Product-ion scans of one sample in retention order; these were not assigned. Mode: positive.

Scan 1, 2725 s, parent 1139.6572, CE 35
DOMINANT (50-100%): 1081.551
MAJOR (20-50%): 1121.601
TRACE (0-5%): 1010.538 1053.593 1082.552 1111.539

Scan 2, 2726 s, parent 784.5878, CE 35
DOMINANT (50-100%): 501.940 504.415 520.549 522.189
MAJOR (20-50%): 767.060
MINOR (5-20%): 528.289 686.402 694.611 738.291 766.267

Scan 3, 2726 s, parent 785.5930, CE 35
DOMINANT (50-100%): 502.499 520.312 553.714
MAJOR (20-50%): 503.369 504.328 505.376 507.176 521.604 522.705 767.606

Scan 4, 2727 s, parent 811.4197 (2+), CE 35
DOMINANT (50-100%): 680.257 736.785
MAJOR (20-50%): 737.457 788.527
MINOR (5-20%): 666.263 680.967 722.855 793.639 1164.536 1165.534

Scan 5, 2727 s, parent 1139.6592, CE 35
DOMINANT (50-100%): 1081.520
MAJOR (20-50%): 1121.570
MINOR (5-20%): 1010.538
TRACE (0-5%): 1053.556 1082.676 1111.613

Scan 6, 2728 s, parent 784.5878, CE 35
DOMINANT (50-100%): 502.220 504.440 520.503
MAJOR (20-50%): 664.066 685.530 702.324 707.072
MINOR (5-20%): 254.157 601.795 624.272

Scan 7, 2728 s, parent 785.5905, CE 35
DOMINANT (50-100%): 502.464 521.393 553.340
MAJOR (20-50%): 448.336 503.154 504.595 505.492 507.258 520.368 523.318

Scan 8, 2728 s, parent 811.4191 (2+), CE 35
DOMINANT (50-100%): 736.980
MAJOR (20-50%): 680.209
MINOR (5-20%): 666.248 681.045 723.096 736.349 788.510 793.652 1164.666 1165.575

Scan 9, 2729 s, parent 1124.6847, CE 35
DOMINANT (50-100%): 1066.589
MAJOR (20-50%): 1065.732 1106.675
MINOR (5-20%): 995.648 1105.758
TRACE (0-5%): 994.666 1038.134 1038.754 1067.695 1096.630

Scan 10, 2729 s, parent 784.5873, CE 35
DOMINANT (50-100%): 503.897 520.328
MAJOR (20-50%): 502.363 601.089 648.368
MINOR (5-20%): 521.167 524.406 672.626 748.256 767.249

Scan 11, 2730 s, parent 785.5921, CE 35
DOMINANT (50-100%): 502.385 504.493 520.379 521.392
MAJOR (20-50%): 505.317 522.530 553.798 601.634
MINOR (5-20%): 524.496 602.446

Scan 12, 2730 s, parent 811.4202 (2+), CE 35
DOMINANT (50-100%): 737.039
MAJOR (20-50%): 680.257
MINOR (5-20%): 666.215 680.958 722.894 736.325 788.478 793.602 1165.521 1222.521

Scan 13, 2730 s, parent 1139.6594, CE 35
DOMINANT (50-100%): 1081.585
MAJOR (20-50%): 1121.573
TRACE (0-5%): 1010.610 1053.503 1082.600 1111.556

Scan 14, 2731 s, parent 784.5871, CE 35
DOMINANT (50-100%): 502.481 504.499
MAJOR (20-50%): 503.828 558.720 599.765 601.736
MINOR (5-20%): 304.108 518.487 520.279 522.453

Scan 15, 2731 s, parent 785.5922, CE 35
DOMINANT (50-100%): 503.684 504.498 505.570 520.487 521.436 553.807
MAJOR (20-50%): 502.409 522.668 535.357 672.440

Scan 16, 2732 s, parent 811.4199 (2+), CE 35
DOMINANT (50-100%): 680.252 736.747
MAJOR (20-50%): 737.486 788.514
MINOR (5-20%): 666.553 680.968 722.837 1164.583 1165.588 1222.564

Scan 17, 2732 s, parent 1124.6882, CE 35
DOMINANT (50-100%): 1066.642
MAJOR (20-50%): 1065.794 1106.637
MINOR (5-20%): 995.574 1105.718
TRACE (0-5%): 994.633 1038.625 1062.675 1067.563 1096.555

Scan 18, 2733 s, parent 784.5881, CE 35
DOMINANT (50-100%): 504.407
MAJOR (20-50%): 502.447 520.206 522.344
MINOR (5-20%): 601.232 731.365
TRACE (0-5%): 339.654

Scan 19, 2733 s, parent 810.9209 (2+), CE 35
DOMINANT (50-100%): 736.561
MAJOR (20-50%): 679.821 680.467
MINOR (5-20%): 666.469 722.570 737.408 788.484 1065.471 1164.482 1165.491

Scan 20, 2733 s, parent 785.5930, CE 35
DOMINANT (50-100%): 505.158
MAJOR (20-50%): 502.460 503.431 522.385 767.382
MINOR (5-20%): 521.442 553.594 602.090 602.805 739.632

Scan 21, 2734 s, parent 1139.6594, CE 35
DOMINANT (50-100%): 1081.541
MAJOR (20-50%): 1121.579
TRACE (0-5%): 1010.527 1053.672 1082.559 1111.568

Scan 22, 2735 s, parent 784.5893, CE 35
DOMINANT (50-100%): 502.500 504.370
MAJOR (20-50%): 520.211 522.389 601.357
MINOR (5-20%): 501.567 558.936 600.471 643.708 741.903

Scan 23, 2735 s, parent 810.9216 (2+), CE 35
DOMINANT (50-100%): 679.836 736.318 736.956
MAJOR (20-50%): 666.040 680.505 722.639 788.065 1164.459
MINOR (5-20%): 793.353 1065.500

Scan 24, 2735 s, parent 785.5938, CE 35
DOMINANT (50-100%): 502.413 554.798 702.096 758.837
MAJOR (20-50%): 520.251 522.374 553.418 602.698 739.390 767.424

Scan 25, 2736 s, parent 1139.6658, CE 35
DOMINANT (50-100%): 1081.551
MAJOR (20-50%): 1121.548
TRACE (0-5%): 1010.566 1053.592 1082.587 1111.579

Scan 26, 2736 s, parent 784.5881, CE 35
DOMINANT (50-100%): 504.239
MAJOR (20-50%): 502.336 522.298
MINOR (5-20%): 448.435 506.702 520.354 621.550 694.447 711.452 740.952

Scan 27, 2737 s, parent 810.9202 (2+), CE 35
DOMINANT (50-100%): 680.082 736.307 736.991
MAJOR (20-50%): 666.054 722.723 788.095 793.152 1164.483
MINOR (5-20%): 1065.391 1165.520

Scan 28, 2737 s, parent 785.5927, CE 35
DOMINANT (50-100%): 502.243 503.544 504.296 505.233 520.440 521.293 523.336
MAJOR (20-50%): 351.075 553.778 602.175

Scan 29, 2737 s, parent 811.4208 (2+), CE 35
DOMINANT (50-100%): 680.456 736.731
MAJOR (20-50%): 737.444
MINOR (5-20%): 666.192 679.803 722.759 788.412 793.977 1165.587 1222.596

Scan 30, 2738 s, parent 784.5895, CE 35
DOMINANT (50-100%): 504.296 520.206 767.276
MAJOR (20-50%): 477.455 502.363 522.399 586.737 607.915 643.729
MINOR (5-20%): 601.433

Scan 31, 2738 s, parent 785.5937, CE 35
DOMINANT (50-100%): 502.314 504.345 505.250 520.395 553.382
MAJOR (20-50%): 321.395 503.409 523.016 529.090 576.444

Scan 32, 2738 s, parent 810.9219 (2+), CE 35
DOMINANT (50-100%): 680.133 736.366 737.015
MAJOR (20-50%): 722.658 1164.535
MINOR (5-20%): 666.070 787.814 788.595 1165.561 1221.623

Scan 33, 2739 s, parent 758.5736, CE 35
DOMINANT (50-100%): 355.031 478.447 496.409 502.320 617.021
MAJOR (20-50%): 573.597 594.013 627.193 631.667 722.368

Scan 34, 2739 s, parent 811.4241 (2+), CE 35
DOMINANT (50-100%): 736.721
MAJOR (20-50%): 680.205 737.518
MINOR (5-20%): 666.180 681.046 722.849 788.330 789.046 793.663 1165.548

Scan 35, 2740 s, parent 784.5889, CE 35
DOMINANT (50-100%): 502.411 504.499
MAJOR (20-50%): 477.250 553.553
MINOR (5-20%): 520.386 522.403 647.810 654.218 694.507 718.410

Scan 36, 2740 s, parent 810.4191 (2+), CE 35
DOMINANT (50-100%): 680.052 736.531
MAJOR (20-50%): 788.077
MINOR (5-20%): 666.517 681.007 722.597 737.506 793.049 1164.510 1165.561

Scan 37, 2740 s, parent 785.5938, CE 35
DOMINANT (50-100%): 502.127 503.376 504.655 520.809
MAJOR (20-50%): 446.034 483.514 505.395 523.563 528.860 553.162

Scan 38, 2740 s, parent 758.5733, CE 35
DOMINANT (50-100%): 496.367 502.501
MAJOR (20-50%): 354.298 478.474 520.177 575.379 617.477 632.531 740.033
MINOR (5-20%): 740.858

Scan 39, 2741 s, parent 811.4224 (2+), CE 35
DOMINANT (50-100%): 680.465 736.828
MAJOR (20-50%): 737.532
MINOR (5-20%): 666.176 679.851 722.741 788.344 793.590 1164.637 1165.550

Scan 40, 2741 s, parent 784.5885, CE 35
DOMINANT (50-100%): 504.333 520.347
MAJOR (20-50%): 477.277
MINOR (5-20%): 271.069 469.146 502.549 559.763 740.866
TRACE (0-5%): 248.193 575.106

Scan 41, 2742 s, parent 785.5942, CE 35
DOMINANT (50-100%): 504.334
MAJOR (20-50%): 502.482 520.145 521.451 547.942
MINOR (5-20%): 505.189 522.238 601.875 602.520 739.556

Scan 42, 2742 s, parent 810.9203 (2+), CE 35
DOMINANT (50-100%): 679.803 736.303 736.930
MAJOR (20-50%): 666.092 680.467 722.607 788.095 1164.455
MINOR (5-20%): 1065.429 1165.549

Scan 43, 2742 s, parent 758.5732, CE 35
DOMINANT (50-100%): 469.342 617.426
MAJOR (20-50%): 478.515 496.091 501.477 502.476 573.658
MINOR (5-20%): 285.039 697.318 736.882

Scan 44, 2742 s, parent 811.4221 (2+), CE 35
DOMINANT (50-100%): 680.259 736.772
MAJOR (20-50%): 737.456 788.505 1165.579
MINOR (5-20%): 666.186 680.993 722.864 793.543 1164.541

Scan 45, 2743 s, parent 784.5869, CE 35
DOMINANT (50-100%): 457.210 502.350 504.392 506.449 520.477 553.814
MAJOR (20-50%): 477.370 601.025 694.729 767.037

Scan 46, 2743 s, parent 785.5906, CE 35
DOMINANT (50-100%): 502.382 504.360 505.564 520.387 521.445 553.365
MAJOR (20-50%): 447.162 503.519 542.021
MINOR (5-20%): 277.203

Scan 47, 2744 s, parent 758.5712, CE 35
DOMINANT (50-100%): 478.414 496.163 502.446
MAJOR (20-50%): 365.064 617.483
MINOR (5-20%): 265.312 341.679 469.486 666.576 726.090

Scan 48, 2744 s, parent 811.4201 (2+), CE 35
DOMINANT (50-100%): 736.989
MAJOR (20-50%): 680.249
MINOR (5-20%): 666.241 681.085 722.828 736.292 788.301 793.614 1164.529 1165.547

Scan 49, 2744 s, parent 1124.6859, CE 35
DOMINANT (50-100%): 1065.625 1066.607
MAJOR (20-50%): 1105.664 1106.652
MINOR (5-20%): 994.600 995.617
TRACE (0-5%): 1037.647 1038.638 1095.628 1096.602

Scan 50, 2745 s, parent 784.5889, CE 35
DOMINANT (50-100%): 504.430 520.380 559.919
MAJOR (20-50%): 445.166 477.310 502.378 522.375 525.371 559.098 688.355

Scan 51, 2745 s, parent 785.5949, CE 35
DOMINANT (50-100%): 504.440
MAJOR (20-50%): 477.513 520.166 523.360 767.532
MINOR (5-20%): 317.378 445.286 475.429 503.139 616.429

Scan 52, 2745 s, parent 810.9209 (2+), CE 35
DOMINANT (50-100%): 736.664
MAJOR (20-50%): 680.048
MINOR (5-20%): 666.114 722.544 788.131 793.167 1065.441 1164.525 1165.526 1221.558

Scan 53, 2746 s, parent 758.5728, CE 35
DOMINANT (50-100%): 496.308 502.460
MAJOR (20-50%): 469.834 520.239 573.608 617.233 740.171
MINOR (5-20%): 453.378 518.438 558.988

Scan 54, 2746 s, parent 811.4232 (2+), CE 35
DOMINANT (50-100%): 736.934
MAJOR (20-50%): 680.238 788.431
MINOR (5-20%): 666.384 680.960 722.785 728.050 1164.451 1165.473 1222.585

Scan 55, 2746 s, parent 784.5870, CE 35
DOMINANT (50-100%): 502.368 504.091 520.535
MAJOR (20-50%): 504.701 553.978 616.676 694.585
MINOR (5-20%): 283.284 575.773 643.425

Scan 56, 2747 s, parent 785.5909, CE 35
DOMINANT (50-100%): 502.472 504.759 505.564 521.269
MAJOR (20-50%): 490.792 503.339 520.397 522.353 523.508
MINOR (5-20%): 527.922

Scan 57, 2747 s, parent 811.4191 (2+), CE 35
DOMINANT (50-100%): 680.230 736.785
MAJOR (20-50%): 737.474 788.529 1165.576
MINOR (5-20%): 666.243 680.979 722.734 1164.551 1222.525

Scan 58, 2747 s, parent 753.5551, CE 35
DOMINANT (50-100%): 419.108 480.480 561.480 624.174 625.813 699.331 735.347
MAJOR (20-50%): 266.317 440.351 718.391

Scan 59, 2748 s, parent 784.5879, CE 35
DOMINANT (50-100%): 502.368 504.311
MAJOR (20-50%): 349.305 504.963 520.154 520.768 522.392 556.650 559.488 601.843

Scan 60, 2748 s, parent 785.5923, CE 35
DOMINANT (50-100%): 502.496 503.285 504.481 505.464
MAJOR (20-50%): 295.248 309.150 521.003 522.308 554.017 706.749

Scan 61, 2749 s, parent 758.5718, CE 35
DOMINANT (50-100%): 496.322 616.889
MAJOR (20-50%): 467.137 469.816 478.549 497.524 502.399 559.395 617.737 740.748

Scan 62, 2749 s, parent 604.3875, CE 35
DOMINANT (50-100%): 207.176 263.135 474.785
MAJOR (20-50%): 530.962
MINOR (5-20%): 530.344

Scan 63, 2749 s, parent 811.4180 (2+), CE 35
DOMINANT (50-100%): 736.925
MAJOR (20-50%): 680.556
MINOR (5-20%): 666.224 679.912 722.967 788.556 1066.580 1164.538 1165.490 1222.485

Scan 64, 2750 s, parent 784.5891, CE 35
DOMINANT (50-100%): 502.341 504.498 654.084
MAJOR (20-50%): 308.224 520.473 522.655 766.641
MINOR (5-20%): 635.263 643.766 740.790

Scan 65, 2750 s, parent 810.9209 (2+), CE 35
DOMINANT (50-100%): 679.788 736.264 736.965
MAJOR (20-50%): 666.051 680.481 722.535 788.046 1164.466
MINOR (5-20%): 793.226 1165.497

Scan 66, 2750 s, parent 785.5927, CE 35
DOMINANT (50-100%): 504.387 520.440
MAJOR (20-50%): 448.440 500.385 502.352 523.375 527.031 548.623 704.524 749.743

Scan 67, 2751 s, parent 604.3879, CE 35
DOMINANT (50-100%): 207.120 263.142 474.825
MAJOR (20-50%): 530.822
MINOR (5-20%): 177.217
TRACE (0-5%): 393.301

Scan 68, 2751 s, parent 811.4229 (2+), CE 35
DOMINANT (50-100%): 737.065
MAJOR (20-50%): 680.240
MINOR (5-20%): 666.263 680.989 722.942 736.419 788.541 793.661 1066.497 1165.503

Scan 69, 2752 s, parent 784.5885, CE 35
DOMINANT (50-100%): 502.540 504.315 520.258 522.263
MAJOR (20-50%): 477.362 548.312 615.744 762.957
MINOR (5-20%): 509.251 601.595

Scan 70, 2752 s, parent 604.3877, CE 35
DOMINANT (50-100%): 207.188 263.118 474.895
MAJOR (20-50%): 530.878
MINOR (5-20%): 177.228 474.291 530.222
TRACE (0-5%): 393.259 586.524

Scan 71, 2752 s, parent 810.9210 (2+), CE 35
DOMINANT (50-100%): 680.047 736.269 736.970
MAJOR (20-50%): 666.048 788.554 1164.505
MINOR (5-20%): 787.836 1065.466 1165.539 1221.510

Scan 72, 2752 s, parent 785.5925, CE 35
DOMINANT (50-100%): 502.561 504.334 520.081 574.113 602.137 765.352
MAJOR (20-50%): 503.286 548.017 556.281 631.421

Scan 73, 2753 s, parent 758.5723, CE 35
DOMINANT (50-100%): 478.260 496.266
MAJOR (20-50%): 453.151 502.553 617.513 675.406
MINOR (5-20%): 497.390 573.513 711.965 740.300

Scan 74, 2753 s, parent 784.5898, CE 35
DOMINANT (50-100%): 502.464 504.387 520.380
MAJOR (20-50%): 522.208 554.084 601.536 744.313
MINOR (5-20%): 671.418 695.668 763.512

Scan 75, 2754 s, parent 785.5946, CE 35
DOMINANT (50-100%): 477.857 502.418 505.518
MAJOR (20-50%): 306.283 349.668 503.301 523.187 554.188 602.662 739.866

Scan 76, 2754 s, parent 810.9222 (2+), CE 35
DOMINANT (50-100%): 680.023 736.570
MAJOR (20-50%): 788.025
MINOR (5-20%): 665.741 666.393 722.471 737.400 793.207 1065.420 1164.563

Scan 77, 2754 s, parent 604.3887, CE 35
DOMINANT (50-100%): 207.150 263.211 474.908
MAJOR (20-50%): 530.975
MINOR (5-20%): 177.164 530.322

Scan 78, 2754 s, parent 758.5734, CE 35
DOMINANT (50-100%): 502.499
MAJOR (20-50%): 478.692 496.383 559.077 596.680
MINOR (5-20%): 500.982 559.705 575.416 617.323 680.295

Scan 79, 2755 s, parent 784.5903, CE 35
DOMINANT (50-100%): 504.502
MAJOR (20-50%): 559.552
MINOR (5-20%): 502.480 522.332 573.377 575.782 601.318 615.346 643.541 750.784

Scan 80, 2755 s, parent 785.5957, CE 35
DOMINANT (50-100%): 553.781
MAJOR (20-50%): 504.524 520.352
MINOR (5-20%): 502.432 505.402 519.303 521.530 522.578 601.362 766.704

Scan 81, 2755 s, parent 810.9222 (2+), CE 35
DOMINANT (50-100%): 680.080 736.583
MINOR (5-20%): 666.023 722.584 788.053 793.178 1065.468 1164.473 1165.446 1221.543

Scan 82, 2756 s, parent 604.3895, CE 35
DOMINANT (50-100%): 207.048 263.134 474.833
MAJOR (20-50%): 530.847
MINOR (5-20%): 393.252
TRACE (0-5%): 530.044

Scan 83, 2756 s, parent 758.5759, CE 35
DOMINANT (50-100%): 478.373 496.398 520.429
MAJOR (20-50%): 281.185 502.385 559.130 617.335 668.183 694.096
MINOR (5-20%): 593.705

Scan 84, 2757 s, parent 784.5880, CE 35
DOMINANT (50-100%): 502.415 504.447 520.395 761.606
MAJOR (20-50%): 337.187 468.479 522.217
MINOR (5-20%): 428.135 599.490 732.203

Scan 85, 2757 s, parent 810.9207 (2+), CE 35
DOMINANT (50-100%): 679.814 736.289 736.964
MAJOR (20-50%): 665.917 680.463 722.610 788.037 1164.458
MINOR (5-20%): 1165.504 1221.485

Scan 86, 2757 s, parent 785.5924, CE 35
DOMINANT (50-100%): 503.345 553.513
MAJOR (20-50%): 477.926 488.955 502.311 505.430 507.610 522.531 602.544 739.728

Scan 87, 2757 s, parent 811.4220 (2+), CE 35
DOMINANT (50-100%): 736.777
MAJOR (20-50%): 680.238 737.583 788.483
MINOR (5-20%): 666.468 680.986 723.028 793.794 1066.542 1165.484

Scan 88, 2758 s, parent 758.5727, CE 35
DOMINANT (50-100%): 478.291 496.335 502.369 559.004 617.491
MAJOR (20-50%): 520.247 575.461 619.011 739.021
MINOR (5-20%): 501.246

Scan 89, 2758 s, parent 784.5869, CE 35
DOMINANT (50-100%): 502.426 520.335 522.397
MAJOR (20-50%): 504.749
MINOR (5-20%): 242.015 338.331 461.197 500.267 601.480 766.840

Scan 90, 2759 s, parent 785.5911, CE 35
DOMINANT (50-100%): 400.119 505.556 521.305 553.169 768.179
MAJOR (20-50%): 502.354 504.175 520.511 602.324 623.390

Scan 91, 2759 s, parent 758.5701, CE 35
DOMINANT (50-100%): 496.319 617.399
MAJOR (20-50%): 478.265 502.358 740.376
MINOR (5-20%): 221.140 500.352 520.288 575.570 736.643

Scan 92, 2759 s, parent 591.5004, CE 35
DOMINANT (50-100%): 313.369 335.265 573.368
MAJOR (20-50%): 261.253 317.318
MINOR (5-20%): 243.224 574.319
TRACE (0-5%): 279.299 299.350 499.427

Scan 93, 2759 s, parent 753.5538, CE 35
DOMINANT (50-100%): 349.275 663.413 731.896 735.287
MAJOR (20-50%): 473.228 497.147 504.033 530.727 573.292 687.172

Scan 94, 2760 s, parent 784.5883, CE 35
DOMINANT (50-100%): 502.490 504.540 522.135 625.357
MAJOR (20-50%): 471.453 520.405 601.132 655.336 738.353 767.168

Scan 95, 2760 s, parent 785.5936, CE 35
DOMINANT (50-100%): 485.143 505.555 520.480
MAJOR (20-50%): 502.253 523.455 544.488 553.999 642.374 644.630 734.007

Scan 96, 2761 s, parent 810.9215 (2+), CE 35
DOMINANT (50-100%): 680.014 736.604
MINOR (5-20%): 666.032 722.583 737.383 788.177 793.572 1164.502 1165.523 1221.496

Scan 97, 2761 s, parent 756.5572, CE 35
DOMINANT (50-100%): 469.957 478.431 502.355 548.223 617.370
MAJOR (20-50%): 496.393 559.240 736.444 740.024
MINOR (5-20%): 573.629

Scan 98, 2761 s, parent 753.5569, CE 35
DOMINANT (50-100%): 583.714 612.172 635.189 675.356 734.801 735.843
MAJOR (20-50%): 577.697 598.320 599.674 624.727

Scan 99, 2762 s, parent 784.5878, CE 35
DOMINANT (50-100%): 502.432 520.520
MAJOR (20-50%): 504.435
MINOR (5-20%): 258.988 478.502 522.467 556.178 601.637 622.727 739.150

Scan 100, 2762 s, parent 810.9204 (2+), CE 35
DOMINANT (50-100%): 736.594
MAJOR (20-50%): 680.049
MINOR (5-20%): 666.086 722.411 723.149 737.443 788.128 1065.475 1164.528 1165.500

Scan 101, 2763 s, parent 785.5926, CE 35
DOMINANT (50-100%): 553.809
MAJOR (20-50%): 503.389 504.319 521.438
MINOR (5-20%): 448.969 502.477 505.447 520.412 600.420 767.649

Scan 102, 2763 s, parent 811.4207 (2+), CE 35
DOMINANT (50-100%): 737.022
MAJOR (20-50%): 680.277
MINOR (5-20%): 666.196 680.975 722.954 728.002 736.402 788.346 1165.456 1222.559

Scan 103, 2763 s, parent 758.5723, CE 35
DOMINANT (50-100%): 478.434 502.468
MAJOR (20-50%): 496.313 501.834 559.167 617.258 617.954 676.202
MINOR (5-20%): 371.101 527.726

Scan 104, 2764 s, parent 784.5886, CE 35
DOMINANT (50-100%): 502.220 504.341 520.489 553.568
MAJOR (20-50%): 522.319 589.983
MINOR (5-20%): 311.314 478.519 601.878 764.500

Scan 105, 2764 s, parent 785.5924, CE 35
DOMINANT (50-100%): 504.552 520.444
MAJOR (20-50%): 477.991 502.413 503.781 521.354 739.619
MINOR (5-20%): 320.389 505.604 623.613

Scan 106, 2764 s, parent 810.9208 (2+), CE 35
DOMINANT (50-100%): 680.023 736.307 736.988
MAJOR (20-50%): 722.569 787.905 1164.435
MINOR (5-20%): 666.102 788.562 793.606 1165.515

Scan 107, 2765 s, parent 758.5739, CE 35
DOMINANT (50-100%): 478.377 479.392 496.350 502.375 548.308 559.176
MAJOR (20-50%): 313.241 497.373 617.505 740.307

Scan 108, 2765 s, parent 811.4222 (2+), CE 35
DOMINANT (50-100%): 736.918
MAJOR (20-50%): 680.230 788.452
MINOR (5-20%): 666.268 680.979 722.963 793.562 1164.522 1165.503 1222.542

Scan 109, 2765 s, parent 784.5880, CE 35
DOMINANT (50-100%): 504.039 520.280 560.235 643.656
MAJOR (20-50%): 501.920 504.688 601.550
MINOR (5-20%): 506.502 522.338 667.285

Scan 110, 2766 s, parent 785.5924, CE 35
DOMINANT (50-100%): 339.258 502.293 504.592 505.419 521.412 553.157
MAJOR (20-50%): 357.409 644.778 693.269 695.672

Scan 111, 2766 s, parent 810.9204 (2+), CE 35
DOMINANT (50-100%): 679.854 736.289 736.954
MAJOR (20-50%): 680.484 722.606 788.083 1164.462
MINOR (5-20%): 665.843 793.181 1165.473

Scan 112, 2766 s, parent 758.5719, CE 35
DOMINANT (50-100%): 496.400 502.389 573.265 617.158
MAJOR (20-50%): 432.371 453.463 478.284 558.640 575.484 669.595

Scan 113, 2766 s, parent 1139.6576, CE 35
DOMINANT (50-100%): 1081.517
MAJOR (20-50%): 1121.561
TRACE (0-5%): 1010.643 1053.556 1082.464 1111.697

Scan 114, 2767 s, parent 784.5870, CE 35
DOMINANT (50-100%): 504.428 553.331
MAJOR (20-50%): 520.174
MINOR (5-20%): 337.106 450.220 522.342 643.615 670.443 682.837

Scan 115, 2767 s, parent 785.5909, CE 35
DOMINANT (50-100%): 404.099 477.498 504.565 520.508 695.416
MAJOR (20-50%): 387.474 521.575 522.273 553.484 760.158

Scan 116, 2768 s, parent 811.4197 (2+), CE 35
DOMINANT (50-100%): 736.982
MAJOR (20-50%): 680.258
MINOR (5-20%): 666.438 681.121 722.966 788.354 788.970 793.679 1164.544 1165.520

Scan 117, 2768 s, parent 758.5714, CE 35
DOMINANT (50-100%): 496.254 502.356
MAJOR (20-50%): 467.321 478.492 497.379 500.844 558.842
MINOR (5-20%): 320.363 736.843 743.161

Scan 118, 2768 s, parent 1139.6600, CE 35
DOMINANT (50-100%): 1081.551
MAJOR (20-50%): 1121.598
TRACE (0-5%): 1010.457 1053.549 1082.500 1111.536

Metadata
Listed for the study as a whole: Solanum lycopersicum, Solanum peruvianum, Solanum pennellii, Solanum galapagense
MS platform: LTQ-FT (Thermo Fisher Scientific)
This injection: organism: Solanum galapagense; tissue: fruit; cultivar: LA1408
Dataset: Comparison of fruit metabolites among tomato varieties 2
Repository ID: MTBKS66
